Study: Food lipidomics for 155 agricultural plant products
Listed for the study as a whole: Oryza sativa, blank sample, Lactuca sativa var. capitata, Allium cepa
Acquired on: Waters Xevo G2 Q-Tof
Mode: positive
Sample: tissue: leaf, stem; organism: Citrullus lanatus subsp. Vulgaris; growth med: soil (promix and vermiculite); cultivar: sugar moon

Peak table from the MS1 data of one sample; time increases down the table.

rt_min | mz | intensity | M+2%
8.70 | 714.505 | 3.7e2 | -
8.71 | 712.681 | 8.4e2 | -
8.71 | 155.118 | 7.1e2 | -
8.71 | 673.599 | 5.8e2 | -
8.71 | 183.152 | 5.6e2 | -
8.71 | 914.798 | 5.5e2 | -
8.71 | 802.564 | 3.4e2 | -
8.72 | 905.754 | 1.2e3 | -
8.72 | 1017.888 | 4.3e2 | -
8.72 | 763.728 | 4.0e2 | -
8.72 | 756.553 | 3.6e2 | -
8.72 | 891.808 | 3.4e2 | -
8.73 | 929.835 | 9.1e2 | -
8.73 | 863.787 | 6.2e2 | -
8.73 | 927.799 | 4.6e2 | -
8.73 | 167.033 | 4.2e2 | -
8.73 | 158.152 | 3.8e2 | -
8.73 | 784.573 | 3.5e2 | -
8.73 | 279.170 | 3.3e2 | -
8.73 | 575.502 | 3.2e2 | -
8.73 | 970.866 | 3.2e2 | -
8.74 | 537.437 | 9.9e2 | -
8.74 | 410.390 | 6.9e2 | -
8.74 | 863.770 | 6.6e2 | -
8.74 | 850.776 | 5.9e2 | -
8.74 | 1126.903 | 4.0e2 | -
8.74 | 766.641 | 4.0e2 | -
8.74 | 796.740 | 3.4e2 | -
8.75 | 826.755 | 6.8e2 | -
8.76 | 862.777 | 1.1e3 | -
8.76 | 893.540 | 9.5e2 | -
8.76 | 746.689 | 9.1e2 | -
8.76 | 1020.870 | 5.5e2 | -
8.76 | 852.794 | 6.4e2 | -
8.76 | 930.828 | 5.9e2 | -
8.76 | 338.335 | 5.1e2 | -
8.76 | 836.774 | 4.9e2 | -
8.76 | 838.772 | 3.6e2 | -
8.76 | 719.645 | 3.5e2 | -
8.77 | 170.129 | 1.3e3 | -
8.77 | 183.148 | 1.0e3 | -
8.77 | 712.490 | 1.0e3 | -
8.77 | 111.092 | 9.6e2 | -
8.77 | 746.678 | 8.9e2 | -
8.77 | 114.091 | 7.7e2 | -
8.77 | 706.645 | 6.2e2 | -
8.77 | 895.539 | 5.2e2 | -
8.77 | 892.539 | 4.2e2 | -
8.77 | 888.799 | 4.2e2 | -
8.77 | 822.766 | 3.6e2 | -
8.77 | 695.465 | 3.5e2 | -
8.78 | 950.835 | 1.3e3 | -
8.78 | 688.488 | 1.1e3 | -
8.78 | 722.717 | 5.3e2 | -
8.78 | 952.846 | 4.7e2 | -
8.78 | 992.862 | 4.4e2 | -
8.78 | 991.860 | 3.7e2 | -
8.78 | 890.820 | 3.2e2 | -
8.79 | 732.681 | 6.6e2 | -
8.79 | 733.670 | 5.1e2 | -
8.79 | 756.570 | 4.5e2 | -
8.79 | 1035.855 | 4.1e2 | -
8.79 | 679.618 | 4.0e2 | -
8.79 | 190.956 | 9.1e2 | -
8.79 | 678.624 | 9.0e2 | -
8.79 | 865.781 | 7.7e2 | -
8.79 | 171.148 | 7.1e2 | -
8.79 | 746.656 | 7.1e2 | -
8.79 | 756.544 | 6.8e2 | -
8.79 | 427.375 | 5.1e2 | -
8.79 | 1281.354 | 3.3e2 | -
8.79 | 142.124 | 3.2e2 | -
8.80 | 871.561 | 1.3e3 | -
8.80 | 149.930 | 1.0e3 | -
8.80 | 188.958 | 8.4e2 | -
8.80 | 1008.841 | 8.3e2 | -
8.80 | 992.841 | 6.8e2 | -
8.80 | 993.858 | 5.9e2 | -
8.80 | 718.639 | 3.5e2 | -
8.80 | 892.826 | 3.3e2 | -
8.80 | 1277.346 | 9.1e2 | -
8.80 | 747.612 | 7.0e2 | -
8.80 | 137.106 | 4.0e2 | -
8.80 | 782.566 | 3.9e2 | -
8.81 | 1278.348 | 1.2e3 | 38
8.81 | 866.804 | 9.0e2 | -
8.81 | 995.870 | 6.2e2 | -
8.81 | 865.801 | 5.7e2 | -
8.81 | 155.117 | 5.5e2 | -
8.81 | 279.159 | 3.6e2 | -
8.81 | 889.793 | 3.5e2 | -
8.81 | 1024.901 | 3.2e2 | -
8.81 | 829.725 | 3.2e2 | -
8.81 | 1279.370 | 6.0e2 | -
8.81 | 171.146 | 6.0e2 | -
8.81 | 151.119 | 4.9e2 | -
8.81 | 114.087 | 4.8e2 | -
8.81 | 995.853 | 4.4e2 | -
8.82 | 1007.853 | 8.0e2 | -
8.82 | 1276.357 | 7.6e2 | -
8.82 | 766.647 | 3.8e2 | -
8.82 | 864.799 | 3.4e2 | -
8.82 | 395.365 | 1.2e3 | -
8.82 | 1276.340 | 7.6e2 | -
8.82 | 392.287 | 5.9e2 | -
8.82 | 892.539 | 3.4e2 | -
8.82 | 765.795 | 3.3e2 | -
8.82 | 1281.372 | 3.2e2 | -
8.83 | 673.591 | 1.4e3 | 26
8.83 | 871.578 | 1.3e3 | -
8.83 | 678.610 | 7.5e2 | -
8.83 | 891.809 | 7.2e2 | -
8.83 | 747.602 | 6.4e2 | -
8.83 | 993.835 | 4.9e2 | -
8.83 | 688.471 | 4.1e2 | -
8.83 | 967.811 | 7.6e2 | -
8.83 | 125.106 | 5.3e2 | -
8.83 | 279.161 | 3.5e2 | -
8.83 | 968.855 | 1.5e3 | -
8.83 | 825.783 | 1.2e3 | -
8.83 | 183.146 | 9.3e2 | -
8.83 | 1277.358 | 9.1e2 | -
8.83 | 410.377 | 6.6e2 | -
8.83 | 720.663 | 4.8e2 | -
8.84 | 395.372 | 9.5e2 | -
8.84 | 756.558 | 7.5e2 | -
8.84 | 876.809 | 4.7e2 | -
8.84 | 866.816 | 3.9e2 | -
8.84 | 836.757 | 3.9e2 | 91
8.84 | 825.763 | 1.3e3 | -
8.84 | 742.710 | 8.4e2 | -
8.84 | 894.533 | 7.5e2 | -
8.84 | 718.652 | 6.5e2 | -
8.84 | 158.154 | 5.9e2 | -
8.84 | 749.610 | 4.7e2 | -
8.84 | 872.552 | 4.3e2 | -
8.84 | 895.552 | 3.4e2 | -
8.84 | 1043.884 | 3.3e2 | -
8.85 | 967.841 | 1.4e3 | -
8.85 | 701.654 | 1.4e3 | -
8.85 | 1024.903 | 9.3e2 | -
8.85 | 129.102 | 6.6e2 | -
8.85 | 780.543 | 3.6e2 | -
8.85 | 829.735 | 3.4e2 | -
8.85 | 678.627 | 4.5e2 | -
8.85 | 396.366 | 3.8e2 | -
8.85 | 338.347 | 3.8e2 | -
8.85 | 1065.923 | 3.7e2 | -
8.85 | 748.611 | 3.4e2 | -
8.86 | 674.587 | 8.3e2 | -
8.86 | 749.626 | 8.3e2 | -
8.86 | 688.484 | 7.4e2 | -
8.86 | 712.490 | 6.9e2 | -
8.86 | 758.553 | 3.9e2 | -
8.86 | 969.896 | 3.4e2 | -
8.86 | 906.848 | 3.3e2 | -
8.86 | 966.824 | 1.4e3 | -
8.86 | 1063.915 | 1.2e3 | -
8.86 | 838.799 | 8.7e2 | -
8.86 | 969.854 | 8.5e2 | -
8.86 | 743.703 | 5.8e2 | -
8.86 | 954.848 | 5.5e2 | -
8.87 | 149.023 | 8.4e2 | -
8.87 | 931.771 | 3.9e2 | -
8.87 | 992.834 | 3.9e2 | -
8.87 | 741.681 | 1.3e3 | -
8.87 | 702.661 | 1.1e3 | -
8.87 | 994.852 | 5.3e2 | -
8.87 | 1277.344 | 5.2e2 | -
8.87 | 996.868 | 5.1e2 | -
8.87 | 891.833 | 4.7e2 | -
8.87 | 1004.881 | 4.4e2 | -
8.87 | 171.147 | 6.4e2 | -
8.87 | 392.278 | 3.8e2 | -
8.87 | 1025.904 | 3.8e2 | -
8.87 | 1055.676 | 3.6e2 | -
8.88 | 537.446 | 9.2e2 | -
8.88 | 743.725 | 4.5e2 | -
8.88 | 732.667 | 4.4e2 | -
8.88 | 279.151 | 3.9e2 | -
8.88 | 155.113 | 3.7e2 | -
8.88 | 716.528 | 3.3e2 | -
8.88 | 770.693 | 3.2e2 | -
8.88 | 674.614 | 3.8e2 | -
8.88 | 704.612 | 3.2e2 | -
8.89 | 750.628 | 9.6e2 | -
8.89 | 891.802 | 5.9e2 | -
8.89 | 683.631 | 5.3e2 | -
8.89 | 770.707 | 4.3e2 | -
8.89 | 796.727 | 3.6e2 | -
8.89 | 1064.931 | 9.4e2 | -
8.89 | 427.377 | 6.8e2 | -
8.89 | 674.598 | 6.1e2 | -
8.89 | 714.481 | 3.9e2 | -
8.89 | 1216.396 | 3.4e2 | -
8.89 | 954.842 | 3.3e2 | -
8.90 | 742.696 | 1.5e3 | -
8.90 | 698.671 | 8.9e2 | -
8.90 | 743.687 | 7.6e2 | -
8.90 | 156.138 | 5.4e2 | -
8.90 | 919.861 | 4.1e2 | -
8.90 | 741.688 | 1.5e3 | -
8.90 | 742.711 | 1.5e3 | -
8.90 | 852.781 | 9.1e2 | -
8.90 | 188.956 | 7.2e2 | -
8.90 | 860.788 | 6.0e2 | -
8.90 | 713.484 | 4.5e2 | -
8.90 | 1219.385 | 3.6e2 | -
8.91 | 562.532 | 9.4e2 | -
8.91 | 831.767 | 9.4e2 | -
8.91 | 838.782 | 7.2e2 | -
8.91 | 392.284 | 5.4e2 | -
8.91 | 736.728 | 4.0e2 | -
8.91 | 732.659 | 3.9e2 | -
8.91 | 546.507 | 1.3e3 | -
8.91 | 881.631 | 9.6e2 | -
8.91 | 879.616 | 9.6e2 | -
8.91 | 149.026 | 8.4e2 | -
8.91 | 879.814 | 6.2e2 | -
8.91 | 158.152 | 3.8e2 | -
8.91 | 795.728 | 3.6e2 | -
8.91 | 1007.876 | 3.5e2 | -
8.92 | 704.615 | 6.9e2 | -
8.92 | 766.638 | 5.3e2 | -
8.92 | 890.819 | 4.2e2 | -
8.92 | 199.171 | 3.6e2 | -
8.92 | 780.556 | 3.3e2 | -
8.92 | 893.538 | 8.3e2 | -
8.92 | 894.545 | 7.7e2 | -
8.92 | 139.122 | 6.9e2 | -
8.92 | 795.694 | 6.8e2 | -
8.92 | 690.507 | 6.6e2 | -
8.92 | 736.759 | 5.5e2 | -
8.92 | 1278.377 | 4.9e2 | -
8.92 | 1217.388 | 4.6e2 | -
8.92 | 689.501 | 4.1e2 | -
8.92 | 834.784 | 3.6e2 | -
8.92 | 830.743 | 3.5e2 | -
8.92 | 881.611 | 9.5e2 | -
8.92 | 741.706 | 7.3e2 | -
8.92 | 142.121 | 5.9e2 | -
8.92 | 690.603 | 5.0e2 | -
8.92 | 839.791 | 4.5e2 | -
8.92 | 880.612 | 4.0e2 | -
8.92 | 1006.813 | 3.2e2 | -
8.93 | 170.129 | 1.2e3 | -
8.93 | 818.771 | 9.4e2 | -
8.93 | 833.792 | 7.2e2 | -
8.93 | 699.668 | 5.0e2 | -
8.93 | 728.686 | 3.7e2 | -
8.94 | 698.680 | 1.2e3 | -
8.94 | 720.658 | 5.7e2 | -
8.94 | 860.770 | 5.0e2 | -
8.94 | 882.751 | 4.3e2 | -
8.94 | 691.632 | 4.1e2 | -
8.94 | 690.481 | 3.9e2 | -
8.94 | 794.822 | 3.6e2 | -
8.94 | 695.462 | 3.1e2 | -
8.94 | 766.658 | 3.3e2 | -
8.95 | 718.641 | 1.2e3 | -
8.95 | 427.372 | 9.0e2 | -
8.96 | 688.497 | 8.7e2 | -
8.96 | 734.689 | 7.3e2 | -
8.96 | 879.825 | 7.0e2 | -
8.96 | 893.517 | 6.9e2 | -
8.96 | 190.959 | 6.9e2 | -
8.96 | 946.840 | 5.5e2 | -
8.97 | 881.755 | 8.1e2 | -
8.97 | 946.900 | 7.3e2 | -
8.97 | 947.839 | 6.8e2 | -
8.97 | 891.794 | 4.7e2 | -
8.97 | 945.862 | 4.4e2 | -
8.97 | 710.468 | 3.9e2 | -
8.97 | 1367.256 | 3.9e2 | -
8.97 | 873.589 | 3.8e2 | -
8.97 | 697.583 | 3.5e2 | -
8.98 | 676.607 | 1.5e3 | -
8.98 | 397.383 | 1.4e3 | -
8.98 | 677.677 | 8.7e2 | -
8.98 | 392.293 | 3.6e2 | -
8.99 | 395.366 | 1.6e3 | -
8.99 | 718.647 | 1.1e3 | -
8.99 | 690.503 | 9.6e2 | -
8.99 | 423.397 | 7.7e2 | -
8.99 | 301.215 | 3.5e2 | -
8.99 | 992.913 | 3.4e2 | -
9.00 | 137.107 | 3.8e2 | -
9.01 | 734.679 | 1.2e3 | -
9.01 | 953.822 | 1.0e3 | -
9.01 | 720.668 | 7.2e2 | -
9.01 | 810.793 | 6.4e2 | -
9.01 | 139.126 | 4.4e2 | -
9.01 | 889.551 | 4.0e2 | -
9.01 | 802.716 | 3.6e2 | -
9.01 | 905.829 | 1.2e3 | -
9.01 | 677.688 | 8.6e2 | -
9.01 | 712.489 | 5.7e2 | -
9.01 | 802.768 | 4.6e2 | -
9.01 | 1369.235 | 4.6e2 | -
9.01 | 706.651 | 4.2e2 | -
9.01 | 810.732 | 3.7e2 | -
9.01 | 1367.205 | 3.4e2 | -
9.01 | 944.867 | 1.1e3 | -
9.01 | 838.791 | 1.0e3 | -
9.01 | 953.839 | 9.9e2 | -
9.01 | 125.104 | 6.8e2 | -
9.01 | 188.950 | 6.7e2 | -
9.01 | 155.123 | 6.5e2 | -
9.01 | 802.735 | 6.4e2 | -
9.01 | 758.562 | 5.3e2 | -
9.01 | 993.852 | 4.3e2 | -
9.01 | 697.595 | 4.0e2 | -
9.01 | 279.156 | 3.4e2 | -
9.01 | 864.764 | 3.2e2 | -
9.02 | 943.835 | 1.3e3 | -
9.02 | 952.845 | 9.8e2 | -
9.02 | 114.091 | 6.5e2 | -
9.02 | 733.758 | 3.2e2 | -
9.02 | 944.853 | 1.6e3 | -
9.02 | 537.438 | 9.3e2 | -
9.02 | 734.748 | 4.3e2 | -
9.02 | 954.830 | 4.2e2 | -
9.02 | 167.035 | 3.7e2 | -
9.02 | 763.762 | 3.4e2 | -
9.02 | 890.066 | 3.2e2 | -
9.03 | 832.763 | 1.1e3 | -
9.03 | 978.856 | 9.0e2 | -
9.03 | 183.147 | 7.4e2 | -
9.03 | 722.742 | 6.9e2 | -
9.03 | 865.810 | 5.3e2 | -
9.03 | 782.555 | 4.1e2 | -
9.03 | 199.169 | 4.1e2 | -
9.03 | 880.819 | 4.0e2 | -
9.03 | 708.733 | 3.9e2 | -
9.03 | 952.822 | 1.4e3 | -
9.03 | 838.776 | 9.2e2 | -
9.03 | 719.656 | 8.4e2 | -
9.03 | 114.094 | 6.7e2 | -
9.03 | 893.558 | 6.2e2 | -
9.03 | 734.661 | 5.2e2 | -
9.03 | 881.619 | 5.1e2 | -
9.03 | 756.553 | 4.9e2 | -
9.03 | 689.500 | 4.4e2 | -
9.03 | 142.123 | 4.1e2 | -
9.03 | 880.612 | 3.8e2 | -
9.04 | 793.772 | 1.4e3 | -
9.04 | 111.092 | 1.0e3 | -
9.04 | 537.445 | 7.2e2 | -
9.04 | 945.877 | 7.0e2 | -
9.04 | 954.855 | 3.8e2 | -
9.04 | 879.819 | 3.7e2 | -
9.04 | 784.583 | 3.4e2 | -
9.04 | 917.849 | 3.3e2 | -
9.04 | 999.976 | 3.1e2 | -
9.04 | 170.128 | 1.3e3 | -
9.04 | 943.848 | 1.0e3 | -
9.04 | 872.567 | 7.0e2 | -
9.04 | 734.693 | 5.5e2 | -
9.04 | 824.780 | 3.3e2 | -
9.05 | 832.787 | 1.3e3 | -
9.05 | 795.782 | 6.3e2 | -
9.05 | 720.668 | 5.1e2 | -
9.05 | 562.531 | 3.9e2 | -
9.05 | 795.689 | 3.7e2 | -
9.05 | 973.861 | 3.7e2 | -
9.05 | 707.725 | 1.2e3 | -
9.05 | 893.529 | 9.2e2 | -
9.05 | 818.771 | 5.2e2 | -
9.05 | 151.124 | 4.9e2 | -
9.05 | 873.592 | 4.6e2 | -
9.05 | 946.873 | 4.4e2 | -
9.05 | 129.104 | 4.3e2 | -
9.05 | 865.785 | 4.1e2 | -
9.05 | 791.748 | 8.8e2 | -
9.05 | 688.488 | 8.4e2 | -
9.05 | 839.789 | 6.6e2 | -
9.05 | 694.653 | 6.5e2 | -
9.05 | 780.780 | 5.4e2 | -
9.05 | 423.402 | 5.2e2 | -
9.05 | 724.755 | 4.6e2 | -
9.05 | 906.837 | 3.7e2 | -
9.05 | 907.523 | 3.5e2 | -
9.05 | 156.113 | 3.3e2 | -
9.06 | 171.139 | 8.9e2 | -
9.06 | 833.790 | 7.0e2 | -
9.06 | 838.805 | 6.2e2 | -
9.06 | 338.337 | 5.5e2 | -
9.06 | 718.624 | 4.3e2 | -
9.06 | 1126.897 | 4.1e2 | -
9.06 | 676.622 | 4.0e2 | -
9.06 | 183.154 | 3.8e2 | -
9.06 | 794.785 | 1.7e3 | -
9.07 | 871.575 | 1.5e3 | -
9.07 | 547.510 | 9.0e2 | -
9.07 | 155.120 | 6.4e2 | -
9.07 | 691.508 | 3.5e2 | -
9.07 | 840.774 | 3.3e2 | -
9.07 | 831.758 | 9.7e2 | -
9.07 | 395.367 | 6.1e2 | -
9.07 | 758.573 | 5.5e2 | -
